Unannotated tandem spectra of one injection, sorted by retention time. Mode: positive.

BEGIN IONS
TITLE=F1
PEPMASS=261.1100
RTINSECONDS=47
101.022 6
144.096 8
183.982 8
200.974 7
209.031 5
218.999 3
233.069 5
237.011 4
245.019 3
261.106 100
END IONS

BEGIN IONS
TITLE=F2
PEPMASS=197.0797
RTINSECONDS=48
105.037 100
161.140 42
172.972 39
175.047 35
179.048 48
END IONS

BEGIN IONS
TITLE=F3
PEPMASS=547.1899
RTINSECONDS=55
233.080 15
234.045 3
234.080 5
336.999 3
337.103 100
338.061 6
338.102 17
339.111 4
END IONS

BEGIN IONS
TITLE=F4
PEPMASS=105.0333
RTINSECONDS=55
105.034 100
105.070 39
END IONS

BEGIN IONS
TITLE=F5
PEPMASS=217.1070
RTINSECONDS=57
133.018 19
190.956 14
209.075 19
217.107 100
END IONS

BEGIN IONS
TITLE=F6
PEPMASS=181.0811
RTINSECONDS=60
97.969 63
115.019 47
115.154 34
123.046 80
125.959 71
149.978 76
159.928 63
159.953 100
165.114 92
END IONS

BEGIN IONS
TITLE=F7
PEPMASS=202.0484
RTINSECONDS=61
94.076 22
121.068 15
132.099 13
162.986 24
167.068 18
202.046 100
END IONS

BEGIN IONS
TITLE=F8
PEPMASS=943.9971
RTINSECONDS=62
225.244 4
297.922 7
356.945 8
409.047 5
476.443 7
545.957 10
550.424 6
674.577 1
715.097 3
773.030 5
781.277 6
789.984 7
939.018 4
943.991 100
END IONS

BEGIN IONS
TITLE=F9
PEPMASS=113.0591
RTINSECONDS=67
85.062 3
95.020 14
113.063 100
END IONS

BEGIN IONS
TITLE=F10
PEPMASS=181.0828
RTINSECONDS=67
85.103 100
157.966 39
162.065 54
END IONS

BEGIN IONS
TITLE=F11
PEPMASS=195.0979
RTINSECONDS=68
143.667 5
166.582 28
171.976 25
195.100 100
END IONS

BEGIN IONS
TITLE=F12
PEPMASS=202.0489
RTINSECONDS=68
201.065 23
201.118 19
202.048 100
202.096 26
END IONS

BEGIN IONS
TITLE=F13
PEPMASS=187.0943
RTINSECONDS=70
141.056 6
141.093 7
144.079 10
159.969 6
162.862 3
169.098 6
169.119 6
187.091 100
END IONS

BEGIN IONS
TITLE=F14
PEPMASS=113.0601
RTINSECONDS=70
85.057 6
113.061 100
END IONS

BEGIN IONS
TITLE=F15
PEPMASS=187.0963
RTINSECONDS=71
125.101 8
136.890 2
141.099 8
144.122 6
145.149 7
151.078 6
156.997 9
168.116 9
171.098 7
181.953 10
187.094 100
END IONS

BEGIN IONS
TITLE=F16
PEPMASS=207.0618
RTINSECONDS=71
136.080 12
185.050 19
197.012 22
207.059 100
END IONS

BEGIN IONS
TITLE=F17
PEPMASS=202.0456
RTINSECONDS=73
102.081 58
153.019 87
160.955 51
162.005 100
END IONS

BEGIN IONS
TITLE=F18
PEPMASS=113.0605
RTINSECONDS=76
113.022 14
113.058 100
113.090 4
END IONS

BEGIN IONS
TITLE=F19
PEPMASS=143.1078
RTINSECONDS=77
83.066 18
97.100 29
102.967 13
107.084 18
110.966 11
125.068 17
125.093 100
127.081 11
136.942 9
143.110 100
END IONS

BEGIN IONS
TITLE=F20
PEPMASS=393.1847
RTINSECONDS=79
181.088 5
183.103 19
184.105 5
185.945 6
197.022 5
217.091 5
227.041 5
231.090 4
233.035 7
233.082 100
234.082 13
251.020 5
253.051 3
253.111 6
261.056 4
261.104 10
265.072 4
270.041 3
279.140 5
281.176 5
286.068 4
321.124 4
329.192 5
347.173 5
349.158 3
351.213 4
352.171 6
377.326 5
END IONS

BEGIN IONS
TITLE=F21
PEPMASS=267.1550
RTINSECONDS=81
103.056 7
140.134 9
141.084 18
183.097 44
196.957 11
215.019 6
226.039 12
238.999 13
251.237 16
265.149 16
267.158 100
END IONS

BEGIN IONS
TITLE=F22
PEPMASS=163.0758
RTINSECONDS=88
91.060 42
105.020 100
105.034 41
END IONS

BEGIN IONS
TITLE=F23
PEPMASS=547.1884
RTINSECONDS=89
232.997 3
233.040 5
233.073 11
251.007 4
337.106 100
338.110 20
339.111 5
END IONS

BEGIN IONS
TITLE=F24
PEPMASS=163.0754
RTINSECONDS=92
105.039 35
163.075 100
END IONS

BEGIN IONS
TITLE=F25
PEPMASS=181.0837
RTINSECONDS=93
84.962 4
108.955 5
141.955 6
159.937 4
159.964 2
181.081 100
END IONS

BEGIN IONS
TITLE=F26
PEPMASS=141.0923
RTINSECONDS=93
95.087 22
97.968 23
113.099 36
124.128 5
141.094 100
END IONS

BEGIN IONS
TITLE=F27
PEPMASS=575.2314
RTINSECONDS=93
213.055 6
233.046 4
233.070 4
260.104 6
261.079 20
261.112 22
262.078 5
263.115 14
267.043 5
299.044 5
337.045 8
337.096 81
338.107 20
339.118 5
339.214 6
365.027 9
365.077 20
365.135 100
366.141 29
367.127 7
414.127 4
415.228 4
445.099 4
541.083 5
END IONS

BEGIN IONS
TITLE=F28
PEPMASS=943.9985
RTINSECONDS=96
179.002 14
261.086 22
266.071 15
274.883 6
292.249 15
364.874 11
395.060 17
433.864 19
464.976 16
465.499 3
490.011 10
534.074 10
559.440 3
619.919 14
628.959 15
692.906 11
694.775 11
711.087 11
810.167 14
869.314 6
901.997 11
916.970 5
943.998 100
END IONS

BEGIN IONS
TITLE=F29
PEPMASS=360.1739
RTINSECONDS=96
105.031 8
112.849 23
163.078 100
164.082 9
191.033 9
199.042 5
202.054 5
233.039 10
233.083 9
234.083 6
261.021 10
350.202 8
END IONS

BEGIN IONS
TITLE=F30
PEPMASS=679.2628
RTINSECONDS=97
337.107 44
338.106 14
365.135 100
366.147 20
367.077 3
367.140 3
END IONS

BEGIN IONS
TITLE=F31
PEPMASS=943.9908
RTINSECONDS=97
247.943 8
297.112 7
352.315 4
402.953 16
552.997 12
566.945 9
586.960 7
626.099 9
631.296 7
664.246 6
675.239 12
677.911 4
743.305 7
755.184 12
812.179 6
944.004 100
END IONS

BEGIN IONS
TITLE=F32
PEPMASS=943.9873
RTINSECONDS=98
209.076 32
266.050 100
292.971 63
338.126 93
339.068 91
378.958 74
387.052 95
408.246 35
452.865 47
469.361 19
564.718 56
633.930 88
637.032 70
651.233 65
909.442 40
911.176 60
937.320 35
END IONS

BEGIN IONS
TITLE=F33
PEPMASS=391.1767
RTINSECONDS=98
156.880 12
167.043 10
178.991 10
199.061 10
233.021 13
233.079 100
251.046 13
261.083 10
285.687 4
303.084 8
311.096 11
329.182 7
366.822 9
END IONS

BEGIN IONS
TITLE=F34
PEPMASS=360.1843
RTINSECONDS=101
83.016 12
93.065 10
105.038 13
157.077 8
163.014 11
163.050 28
163.077 100
164.038 7
166.010 3
207.070 5
207.100 8
215.053 5
233.084 7
250.925 8
273.028 8
281.180 6
END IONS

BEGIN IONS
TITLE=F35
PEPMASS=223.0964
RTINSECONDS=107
203.066 6
217.082 8
223.094 100
END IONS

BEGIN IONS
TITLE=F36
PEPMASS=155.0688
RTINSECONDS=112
92.877 6
105.030 9
109.102 23
111.083 17
155.068 100
END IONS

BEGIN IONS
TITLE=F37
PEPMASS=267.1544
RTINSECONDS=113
121.056 100
177.158 40
215.030 77
249.156 48
251.179 61
256.075 60
263.078 44
END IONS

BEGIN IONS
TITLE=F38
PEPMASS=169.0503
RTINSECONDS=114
82.053 8
110.061 9
111.047 16
141.064 19
151.069 10
153.081 12
167.058 8
169.047 100
END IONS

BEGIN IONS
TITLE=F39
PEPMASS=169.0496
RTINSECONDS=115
111.043 16
141.079 7
151.043 6
151.070 11
153.084 10
169.046 100
END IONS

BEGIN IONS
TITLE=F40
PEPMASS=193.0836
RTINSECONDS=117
130.015 5
170.935 11
179.044 19
193.084 100
END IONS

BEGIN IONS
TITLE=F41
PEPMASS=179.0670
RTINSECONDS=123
88.013 71
133.106 78
135.068 81
150.009 57
161.065 37
161.091 100
END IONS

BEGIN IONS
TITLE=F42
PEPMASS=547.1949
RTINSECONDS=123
233.081 12
337.103 100
338.108 24
365.138 4
END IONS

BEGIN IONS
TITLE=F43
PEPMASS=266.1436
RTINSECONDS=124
97.034 22
105.074 22
128.950 26
133.029 31
136.086 31
142.062 22
149.092 35
156.095 22
158.010 22
163.074 26
165.081 23
173.090 21
175.075 44
183.115 26
187.093 24
187.112 36
201.130 27
203.104 24
205.122 45
212.004 24
212.123 32
217.126 23
229.128 55
236.132 29
243.047 22
247.128 100
249.155 22
266.145 95
END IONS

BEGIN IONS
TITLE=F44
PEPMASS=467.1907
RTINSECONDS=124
124.043 5
225.069 3
230.079 4
245.131 7
253.102 3
257.102 5
260.035 5
267.117 5
273.078 6
283.099 5
287.133 8
293.102 5
305.130 7
309.094 4
310.237 4
311.173 5
313.208 4
315.089 4
321.120 6
337.096 7
338.104 5
340.088 5
368.148 5
443.022 4
449.192 4
455.248 4
465.174 4
467.189 100
END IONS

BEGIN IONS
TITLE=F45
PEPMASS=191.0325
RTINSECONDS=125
161.971 100
172.131 81
173.080 58
173.134 94
179.070 81
END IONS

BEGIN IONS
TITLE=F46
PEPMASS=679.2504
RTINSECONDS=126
337.033 6
337.103 52
338.109 12
365.136 100
366.140 19
END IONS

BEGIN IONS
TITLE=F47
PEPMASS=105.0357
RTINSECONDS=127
90.425 100
END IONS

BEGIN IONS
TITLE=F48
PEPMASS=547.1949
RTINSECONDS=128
233.078 12
234.084 7
235.088 4
337.044 13
337.105 100
338.043 4
338.105 22
END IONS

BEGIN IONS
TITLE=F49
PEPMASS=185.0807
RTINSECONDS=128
103.088 9
107.051 9
109.062 13
125.057 26
126.041 8
138.099 3
151.089 5
153.045 33
154.057 8
155.066 7
156.063 10
163.033 12
169.085 9
170.058 13
185.083 100
END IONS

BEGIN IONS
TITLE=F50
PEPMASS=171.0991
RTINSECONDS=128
109.066 5
125.097 6
131.961 6
153.087 7
155.066 6
155.102 8
162.006 5
171.096 100
END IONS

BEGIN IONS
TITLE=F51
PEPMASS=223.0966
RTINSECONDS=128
109.098 100
133.113 80
143.088 66
164.061 49
171.030 70
172.100 65
183.068 67
183.133 40
195.087 87
END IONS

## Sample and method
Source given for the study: environmental samples
Instrument: maXis
Treatment: cadaver decomposition
Material: soil swab near human cadaver
Setting: semi-arid steppe facility
Method: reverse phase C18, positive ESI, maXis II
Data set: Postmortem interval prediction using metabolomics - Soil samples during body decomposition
